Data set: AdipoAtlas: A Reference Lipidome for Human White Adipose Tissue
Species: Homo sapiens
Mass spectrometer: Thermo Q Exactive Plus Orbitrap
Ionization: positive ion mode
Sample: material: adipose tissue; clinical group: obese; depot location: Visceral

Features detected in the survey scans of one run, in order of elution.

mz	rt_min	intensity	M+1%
517.305	1.63	1.6e6	-
165.051	1.63	1.4e6	-
350.196	1.63	8.5e5	-
190.109	1.63	6.4e5	-
744.510	1.63	5.3e5	-
167.093	1.63	5.0e5	-
217.120	1.63	3.6e5	-
323.472	1.63	2.8e5	-
255.027	1.63	2.7e5	-
491.876	1.63	2.7e5	-
229.120	1.63	2.5e5	-
464.346	1.63	2.0e5	-
183.088	1.63	1.8e5	-
196.028	1.63	1.7e5	-
214.001	1.64	2.6e5	-
214.039	1.64	2.4e5	-
369.218	1.64	1.8e5	-
521.257	1.65	6.7e5	-
415.254	1.65	4.0e5	-
395.316	1.65	2.6e5	-
626.437	1.65	2.5e5	-
244.227	1.65	2.4e5	-
437.236	1.65	1.2e6	-
152.057	1.65	1.1e6	-
270.218	1.65	9.4e5	20
278.186	1.65	6.9e5	30
330.250	1.65	5.2e5	-
353.232	1.65	4.8e5	29
453.210	1.65	4.0e5	-
480.335	1.65	3.8e5	-
201.112	1.65	3.0e5	-
227.212	1.65	2.9e5	-
520.377	1.65	2.3e5	54
575.504	1.65	2.2e5	-
394.518	1.65	1.9e5	-
759.529	1.65	1.9e5	-
477.358	1.65	1.9e5	-
446.260	1.66	3.1e5	-
430.961	1.66	3.0e5	81
795.056	1.66	2.9e5	-
214.095	1.66	2.6e5	-
460.312	1.66	1.7e5	-
463.343	1.68	1.2e6	55
506.361	1.68	5.0e5	-
434.780	1.68	2.4e5	73
473.327	1.68	2.3e5	-
290.189	1.68	2.2e5	-
184.133	1.68	2.2e5	-
438.239	1.68	2.2e5	-
626.939	1.68	2.1e5	-
320.243	1.68	1.8e5	-
171.102	1.69	4.6e5	-
548.874	1.69	4.5e5	-
199.097	1.69	4.1e5	-
562.388	1.69	2.6e5	-
470.351	1.70	4.7e5	47
160.108	1.70	4.4e5	-
214.084	1.70	3.8e5	-
185.065	1.70	1.8e5	-
418.265	1.71	7.1e5	-
301.126	1.71	6.4e5	-
499.837	1.71	2.3e5	-
493.293	1.71	2.3e5	-
426.270	1.71	2.0e5	-
181.086	1.71	2.0e5	-
506.863	1.72	3.2e5	-
442.353	1.72	1.9e5	-
456.335	1.72	3.5e5	-
214.095	1.72	3.1e5	-
511.303	1.73	4.1e5	29
499.335	1.73	4.1e5	-
229.107	1.73	2.3e5	-
513.351	1.74	2.0e5	-
217.012	1.74	1.7e5	-
166.072	1.76	2.1e5	-
169.086	1.77	1.4e6	12
548.372	1.77	6.1e5	-
171.102	1.77	5.9e5	-
794.554	1.77	2.7e5	-
217.107	1.77	2.7e5	-
414.337	1.77	2.2e5	-
340.260	1.78	2.3e6	-
165.051	1.78	2.0e6	8
289.293	1.78	1.8e6	-
492.346	1.78	1.5e6	57
534.356	1.78	1.5e6	68
197.079	1.78	8.2e5	-
766.523	1.78	7.8e5	86
527.403	1.78	7.7e5	62
485.858	1.78	4.6e5	-
780.539	1.78	4.5e5	107
513.387	1.78	4.3e5	61
367.207	1.78	3.9e5	-
166.052	1.78	2.7e5	-
502.850	1.78	2.1e5	-
584.401	1.78	2.1e5	-
315.964	1.78	2.1e5	-
198.996	1.78	1.8e5	-
829.575	1.78	1.7e5	-
340.197	1.78	1.7e6	16
565.283	1.78	1.0e6	27
816.568	1.78	3.4e5	79
831.084	1.78	2.2e5	-
323.723	1.78	2.0e5	-
338.622	1.79	3.3e5	-
209.078	1.79	2.8e5	-
254.070	1.79	2.3e5	-
203.070	1.79	1.8e5	-
157.086	1.80	2.2e6	9
161.968	1.80	6.8e5	-
167.093	1.80	2.2e5	-
217.107	1.80	2.0e5	-
423.276	1.80	1.8e5	-
570.385	1.81	4.5e5	-
185.117	1.81	3.9e5	-
409.315	1.81	3.4e5	-
423.026	1.81	2.4e5	-
486.359	1.81	2.2e5	-
165.091	1.82	6.4e5	-
490.286	1.82	3.7e5	-
338.421	1.82	3.6e5	-
163.075	1.82	2.4e5	-
563.364	1.82	1.9e5	98
802.552	1.83	5.3e5	42
502.348	1.83	4.3e5	-
307.227	1.83	3.7e5	-
694.598	1.83	2.1e5	-
191.107	1.83	1.9e5	-
834.682	1.84	2.2e6	57
454.389	1.84	2.2e6	26
485.356	1.84	1.1e6	-
391.321	1.84	7.3e5	29
839.637	1.84	6.5e5	63
447.287	1.84	5.9e5	41
151.075	1.84	4.8e5	-
321.243	1.84	4.4e5	-
467.385	1.84	4.2e5	38
177.091	1.84	4.0e5	-
426.358	1.84	4.0e5	26
562.334	1.84	3.9e5	-
335.258	1.84	3.5e5	-
293.211	1.84	3.2e5	-
279.196	1.84	3.1e5	-
648.450	1.84	3.1e5	-
449.327	1.84	2.9e5	-
422.775	1.84	2.9e5	-
179.107	1.84	2.7e5	-
251.164	1.84	2.6e5	-
488.305	1.84	2.2e5	-
696.614	1.84	2.2e5	-
187.096	1.84	2.2e5	-
584.902	1.84	2.1e5	-
830.581	1.84	2.1e5	-
265.180	1.84	2.1e5	-
338.823	1.84	2.0e5	-
343.124	1.84	1.9e5	-
356.352	1.84	1.8e5	-
767.526	1.84	3.0e5	-
576.342	1.84	2.1e5	-
282.186	1.85	1.9e5	-
358.368	1.86	6.2e5	27
325.113	1.86	5.8e5	-
185.117	1.86	5.0e5	-
482.266	1.86	2.4e5	-
648.952	1.86	2.0e5	-
407.316	1.87	1.1e6	35
365.106	1.87	4.9e5	-
409.348	1.87	2.6e5	-
570.887	1.87	2.5e5	-
163.969	1.87	2.2e5	-
528.876	1.87	2.0e5	-
160.061	1.87	2.0e5	-
459.280	1.87	1.9e5	-
176.989	1.87	1.9e5	-
506.316	1.87	1.7e5	-
201.997	1.88	4.8e5	-
214.084	1.88	3.4e5	-
281.786	1.88	2.4e5	-
492.865	1.88	1.9e5	-
708.614	1.90	7.7e5	-
803.054	1.90	5.4e5	-
648.380	1.90	4.6e5	32
838.581	1.90	3.1e5	-
789.540	1.90	2.9e5	-
251.150	1.90	1.8e5	-
351.980	1.91	4.1e5	60
497.236	1.91	3.7e5	-
352.231	1.91	3.1e5	-
535.364	1.91	2.8e5	-
185.117	1.91	6.0e5	-
521.850	1.91	3.7e5	-
214.095	1.91	3.5e5	-
528.375	1.91	3.4e5	-
469.306	1.91	3.3e5	56
420.332	1.91	3.1e5	-
478.348	1.91	1.7e5	72
170.118	1.92	1.0e6	-
481.262	1.92	1.0e6	-
188.128	1.92	4.0e5	-
167.093	1.92	1.9e5	-
